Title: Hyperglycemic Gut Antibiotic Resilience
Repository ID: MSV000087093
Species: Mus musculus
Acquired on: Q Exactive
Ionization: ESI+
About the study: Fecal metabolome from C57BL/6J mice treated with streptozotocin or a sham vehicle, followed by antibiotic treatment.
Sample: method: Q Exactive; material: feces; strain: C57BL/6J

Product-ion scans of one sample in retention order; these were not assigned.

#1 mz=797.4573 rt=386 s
81.069	38
85.027	46
95.084	72
107.084	47
109.100	52
119.084	37
121.100	37
141.016	100
423.356	93
441.366	77

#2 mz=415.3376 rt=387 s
67.053	11
72.080	35
79.053	9
81.069	8
91.053	11
93.069	10
105.069	7
114.101	19
119.084	15
415.337	100

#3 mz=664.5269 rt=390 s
55.054	20
67.053	40
69.069	23
81.069	71
93.069	24
95.084	81
109.100	30
279.228	98
297.238	100
315.248	30

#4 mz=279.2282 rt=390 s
67.053	29
79.053	9
81.069	33
93.069	10
95.084	31
109.100	13
173.049	13
201.044	54
219.054	100
279.228	24

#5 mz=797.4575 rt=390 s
85.027	52
95.084	88
107.084	49
109.100	55
119.084	38
121.100	40
141.016	100
203.177	37
423.356	90
441.366	90

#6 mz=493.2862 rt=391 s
67.053	13
81.069	14
95.084	13
98.983	100
121.100	13
135.115	8
155.008	72
173.019	17
229.044	11
247.238	9

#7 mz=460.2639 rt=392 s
69.033	5
91.053	4
107.084	14
119.084	100
135.079	21
415.205	6

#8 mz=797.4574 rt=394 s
81.069	35
85.027	42
95.084	65
107.084	45
109.100	55
119.084	38
121.100	36
141.016	100
423.356	81
441.367	79

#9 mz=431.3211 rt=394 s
84.080	100
130.085	10
147.111	4
431.321	13

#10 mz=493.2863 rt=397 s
67.053	13
81.069	14
93.069	9
95.084	13
98.983	100
121.100	13
155.008	72
173.019	19
229.044	11
247.239	10

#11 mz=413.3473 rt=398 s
67.053	10
69.069	12
79.053	9
81.069	6
84.080	8
86.095	100
91.053	12
93.069	9
105.069	7
413.346	78

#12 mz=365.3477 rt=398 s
67.053	6
69.069	13
81.069	8
86.095	100
95.084	7
103.121	6
365.347	82

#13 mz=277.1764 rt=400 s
55.017	9
79.053	8
81.069	35
93.069	6
109.063	15
111.043	13
137.058	100
157.047	6
231.171	8
277.176	14

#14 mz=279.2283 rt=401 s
67.053	16
79.053	5
81.069	20
93.069	5
95.084	17
109.100	8
173.049	12
201.044	47
219.054	100
279.227	13

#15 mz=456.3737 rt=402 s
84.080	100
85.027	12
88.038	10
98.983	11
129.101	7
130.084	10
155.008	10
271.222	13
385.337	11
456.375	26

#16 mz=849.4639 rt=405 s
86.095	65
91.053	27
116.069	32
120.079	21
243.145	49
259.176	34
271.140	31
287.171	100
315.165	24
480.242	78

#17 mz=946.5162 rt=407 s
70.064	25
86.095	54
116.069	67
120.079	40
243.146	48
263.135	32
271.140	34
287.171	100
315.166	33
462.232	29

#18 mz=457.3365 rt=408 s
84.080	100
91.053	5
130.085	12
147.111	5
457.336	11

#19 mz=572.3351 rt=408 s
69.069	6
81.069	5
84.080	7
95.084	7
123.042	100
147.042	11
361.269	49
379.279	35
385.268	7
437.261	6

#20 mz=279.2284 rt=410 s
67.053	11
81.069	13
93.068	4
95.084	10
109.100	5
173.049	15
201.044	52
219.054	100
279.227	10

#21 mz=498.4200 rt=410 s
84.080	100
86.095	21
126.020	10
129.101	5
130.085	9
147.111	5
337.249	5
385.337	14
462.261	10
498.420	36

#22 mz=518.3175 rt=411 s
60.080	17
71.072	6
86.095	50
98.983	5
104.106	100
124.998	28
184.071	91
500.306	6
518.317	30

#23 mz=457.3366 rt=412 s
67.053	4
84.080	100
130.084	10
147.111	4
457.337	11

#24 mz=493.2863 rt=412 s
57.033	8
67.053	15
81.069	15
95.084	14
98.983	100
121.100	13
155.008	76
173.019	19
229.044	12
247.239	8

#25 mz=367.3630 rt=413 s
55.054	5
69.069	14
81.069	4
83.084	4
86.095	100
95.084	5
103.122	5
350.337	7
367.364	77

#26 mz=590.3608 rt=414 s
67.053	20
71.085	31
79.053	24
81.069	18
88.111	100
91.053	31
93.069	17
105.068	17
117.068	15
414.331	35

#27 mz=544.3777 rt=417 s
55.054	10
69.069	15
71.085	24
81.069	12
83.084	8
88.111	100
95.011	5
95.084	8
350.337	10
368.347	98

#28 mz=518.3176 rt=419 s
60.080	18
70.064	5
71.072	5
86.095	58
98.983	5
104.106	98
124.998	27
184.071	100
500.306	6
518.316	34

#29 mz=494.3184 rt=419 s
60.080	16
86.095	51
95.084	5
98.983	30
104.106	100
124.998	28
155.008	20
184.071	100
476.306	7
494.317	30

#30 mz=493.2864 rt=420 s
57.033	9
67.053	17
81.069	16
95.084	13
98.983	100
121.100	14
135.115	9
155.008	74
173.019	17
229.044	11

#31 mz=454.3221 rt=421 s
60.080	12
86.095	28
98.983	5
104.106	100
124.998	16
184.071	14
454.322	29

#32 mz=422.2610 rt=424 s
81.069	4
83.059	5
95.059	7
98.983	4
110.070	100
155.008	10
156.075	32
379.214	7

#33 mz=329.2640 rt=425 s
55.054	24
67.053	75
69.069	28
79.053	23
81.069	100
93.069	28
95.084	86
109.100	47
261.217	26
279.228	76

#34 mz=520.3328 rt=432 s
60.080	16
71.072	5
86.095	48
104.106	100
124.998	26
184.071	88
502.322	8
520.332	32

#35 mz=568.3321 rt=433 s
60.080	16
71.072	5
86.095	53
104.106	100
124.998	29
184.071	91
550.319	8
568.333	25

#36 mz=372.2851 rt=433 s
67.053	18
72.043	100
79.053	38
81.069	17
91.053	49
93.069	29
105.069	31
117.068	21
131.084	17
372.280	24

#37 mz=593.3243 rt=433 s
180.099	52
273.156	11
301.150	100
467.232	4
593.320	4

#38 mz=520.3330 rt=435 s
60.080	17
71.072	5
86.095	52
104.106	100
124.998	26
184.071	96
502.322	6
520.332	31

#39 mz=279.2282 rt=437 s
67.053	28
79.053	9
81.069	32
93.069	10
95.084	26
109.100	12
173.049	13
201.044	52
219.054	100
279.228	24

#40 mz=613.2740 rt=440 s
126.020	65
159.115	14
209.129	26
227.140	19
319.239	17
337.248	34
462.261	100
480.270	52
498.282	37
516.292	18

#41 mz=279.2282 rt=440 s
67.053	22
81.069	27
93.069	9
95.084	23
109.100	10
173.049	13
201.044	50
219.054	100
261.217	8
279.228	22

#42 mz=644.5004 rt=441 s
67.053	98
79.053	52
81.069	95
93.069	69
95.084	65
107.084	55
121.099	56
135.115	51
277.212	100
295.222	50

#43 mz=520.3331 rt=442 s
60.080	17
71.072	5
86.095	57
104.106	99
124.998	29
184.071	100
502.321	8
520.333	31

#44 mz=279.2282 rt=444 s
67.053	25
79.053	8
81.069	28
95.084	23
109.100	12
173.049	14
201.044	55
219.054	100
261.218	8
279.228	24

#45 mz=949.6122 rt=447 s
60.080	15
71.072	5
86.095	45
104.106	98
124.998	21
184.071	100
478.324	6
496.333	89

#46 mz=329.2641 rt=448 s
55.054	25
67.053	65
69.069	31
79.053	26
81.069	100
93.069	28
95.084	96
109.100	46
121.100	24
279.228	75

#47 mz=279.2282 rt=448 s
67.053	15
81.069	18
93.069	6
95.048	5
95.084	16
109.100	6
173.049	16
201.044	55
219.054	100
279.228	17

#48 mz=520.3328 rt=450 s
60.080	13
71.072	5
86.095	49
104.106	87
124.998	24
184.071	100
502.322	7
520.332	29

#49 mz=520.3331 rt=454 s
60.080	17
71.072	6
86.095	56
104.106	96
124.998	30
184.071	100
502.323	8
520.332	30

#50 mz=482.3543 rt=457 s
60.080	10
86.095	25
104.106	100
124.998	14
184.071	14
482.354	29

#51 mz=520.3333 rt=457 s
60.080	16
71.072	6
86.095	56
104.106	96
124.998	27
184.071	100
502.323	6
520.332	31

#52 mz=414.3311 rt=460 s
71.085	34
79.053	33
81.069	20
88.111	100
91.053	42
93.069	21
105.068	27
119.084	25
131.084	23
414.330	23

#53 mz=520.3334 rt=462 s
60.080	16
71.072	6
86.095	53
98.983	4
104.106	92
124.998	26
184.071	100
502.322	7
520.332	28

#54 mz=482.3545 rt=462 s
60.080	9
86.095	27
98.983	4
104.106	100
124.998	16
184.071	17
482.353	29

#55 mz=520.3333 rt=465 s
60.080	15
71.072	5
86.095	52
98.983	4
104.106	97
124.998	27
184.071	100
502.322	8
520.332	28

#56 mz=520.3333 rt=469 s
60.080	17
67.053	4
71.072	7
86.095	57
98.983	4
104.106	98
124.998	31
184.071	100
502.323	8
520.332	28

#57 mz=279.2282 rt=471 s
67.053	10
81.069	11
95.048	4
95.084	8
149.021	8
173.049	15
201.044	54
219.054	100
279.227	10

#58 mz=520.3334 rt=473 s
60.080	12
71.072	4
86.095	46
104.106	68
124.998	29
184.071	100
502.322	6
520.332	21

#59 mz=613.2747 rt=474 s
81.069	23
109.100	21
126.020	75
209.130	28
213.160	18
319.239	22
337.247	38
462.261	100
480.271	59
498.281	45

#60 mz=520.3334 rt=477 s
60.080	13
71.072	4
86.095	46
104.106	78
124.998	25
184.071	100
502.322	6
520.333	28

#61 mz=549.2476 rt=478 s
184.071	5
391.187	6
405.202	13
419.219	4
421.234	11
433.194	7
461.189	5
493.254	6
521.248	14
549.242	100

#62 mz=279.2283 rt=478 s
67.053	13
79.053	5
81.069	15
95.084	13
109.100	5
149.021	7
173.049	12
201.044	52
219.054	100
279.227	12

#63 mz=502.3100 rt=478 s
57.069	10
70.064	22
85.064	9
91.053	17
105.068	10
111.079	10
133.099	100
149.094	25
171.099	17
189.110	10

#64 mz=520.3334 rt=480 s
60.080	17
71.072	6
86.095	56
104.106	97
124.998	28
184.071	100
502.322	9
520.333	32

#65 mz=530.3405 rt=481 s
57.069	11
85.064	9
91.053	16
105.068	10
133.099	100
149.094	19
153.089	8
171.099	16
189.110	22
313.269	8

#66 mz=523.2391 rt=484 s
60.080	2
70.064	1
86.095	7
87.099	1
104.106	14
105.109	1
124.998	3
184.071	13
185.074	2
523.238	100

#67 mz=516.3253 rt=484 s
57.069	11
85.064	12
91.053	18
111.079	9
127.074	8
133.099	100
149.094	29
153.089	8
171.099	18
189.110	20

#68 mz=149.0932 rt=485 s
53.002	7
75.897	6
79.053	79
96.032	6
108.043	9
120.056	9
149.094	100

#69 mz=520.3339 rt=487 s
60.080	12
86.095	48
104.106	100
124.998	23
184.071	79
502.324	9
520.333	33

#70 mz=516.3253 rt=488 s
57.069	10
85.064	14
91.053	17
111.079	7
127.074	8
133.099	100
149.094	28
153.089	9
171.099	16
189.110	19

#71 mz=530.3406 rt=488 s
57.069	8
85.064	13
91.053	17
111.079	8
127.074	7
133.099	100
149.094	26
153.089	8
171.099	15
189.110	22

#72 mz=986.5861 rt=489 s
57.069	9
85.064	10
91.053	21
111.079	7
133.099	100
149.094	22
171.099	14
189.110	14
337.196	8
485.283	15

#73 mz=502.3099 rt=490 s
57.069	10
81.069	7
85.064	10
91.053	20
111.079	8
133.099	100
149.094	28
153.089	9
171.099	16
189.110	17

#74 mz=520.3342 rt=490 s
60.080	14
67.053	5
71.072	5
86.095	44
98.983	8
104.106	100
124.998	21
184.071	93
502.321	7
520.332	41

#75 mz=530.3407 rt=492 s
57.069	11
85.064	13
91.053	19
111.079	8
127.074	7
133.099	100
149.094	20
153.089	7
171.099	16
189.110	19

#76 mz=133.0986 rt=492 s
91.053	100
104.061	12
105.069	23
133.099	36

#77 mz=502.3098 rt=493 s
57.069	10
81.069	7
85.064	12
91.053	23
111.079	10
127.074	7
133.099	100
149.094	28
171.099	14
189.109	16

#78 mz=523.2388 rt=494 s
60.080	3
70.064	2
86.095	11
104.106	13
124.998	5
142.025	2
184.071	25
185.075	2
505.344	1
523.239	100

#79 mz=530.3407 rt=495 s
57.069	9
85.064	11
91.053	18
111.079	7
127.074	6
133.099	100
149.094	22
153.089	8
171.099	14
189.110	19

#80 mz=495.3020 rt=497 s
57.033	9
67.053	9
69.069	6
81.069	11
95.084	11
98.983	100
109.100	6
155.008	83
173.019	21
229.044	18

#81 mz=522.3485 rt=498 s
60.080	16
71.072	6
86.095	51
98.983	5
104.106	94
124.998	27
142.024	4
184.071	100
504.339	7
522.348	29

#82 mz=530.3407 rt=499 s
57.069	9
85.064	13
91.053	18
111.079	8
127.074	7
133.100	100
149.094	23
153.089	7
171.099	16
189.110	19

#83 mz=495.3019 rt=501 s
55.054	5
57.033	9
67.053	8
69.069	6
81.069	11
95.084	11
98.983	100
155.008	81
173.019	19
229.044	16

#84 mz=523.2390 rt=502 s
60.080	10
69.069	4
70.064	4
86.095	29
104.106	50
105.109	4
124.998	16
184.071	59
306.275	4
523.238	100

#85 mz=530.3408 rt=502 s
57.069	9
85.064	11
91.053	16
111.079	7
127.074	7
133.099	100
149.094	24
153.089	6
171.099	14
189.110	19

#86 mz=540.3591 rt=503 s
57.033	12
67.053	9
70.064	10
81.069	16
98.983	95
145.084	16
155.008	100
173.019	30
229.044	33
247.054	9

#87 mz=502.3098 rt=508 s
57.069	10
81.069	8
85.064	10
91.053	23
111.079	8
133.099	100
149.094	27
153.089	8
171.099	17
189.110	18

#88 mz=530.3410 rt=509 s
57.069	10
85.064	13
91.053	17
111.079	7
127.074	7
133.099	100
149.094	23
153.089	7
171.099	16
189.110	21

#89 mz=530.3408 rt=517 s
57.069	9
85.064	12
91.053	16
111.079	6
127.074	7
133.099	100
149.094	23
153.089	7
171.099	15
189.110	22

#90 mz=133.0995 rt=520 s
91.053	100
104.061	16
105.069	26
133.099	39

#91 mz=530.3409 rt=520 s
57.069	9
85.064	11
91.053	18
111.079	6
127.074	7
133.099	100
149.094	20
153.089	7
171.099	16
189.110	19

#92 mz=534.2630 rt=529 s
127.082	4
145.107	4
195.003	5
298.968	4
403.190	7
418.216	7
433.241	28
447.215	10
461.232	33
534.261	100

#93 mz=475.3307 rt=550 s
202.122	4
214.122	8
215.131	14
228.138	11
242.153	20
243.159	15
258.184	100
460.304	4

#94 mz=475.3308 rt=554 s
188.107	7
214.122	11
215.130	15
228.138	16
242.154	12
243.160	19
258.185	100
265.992	6
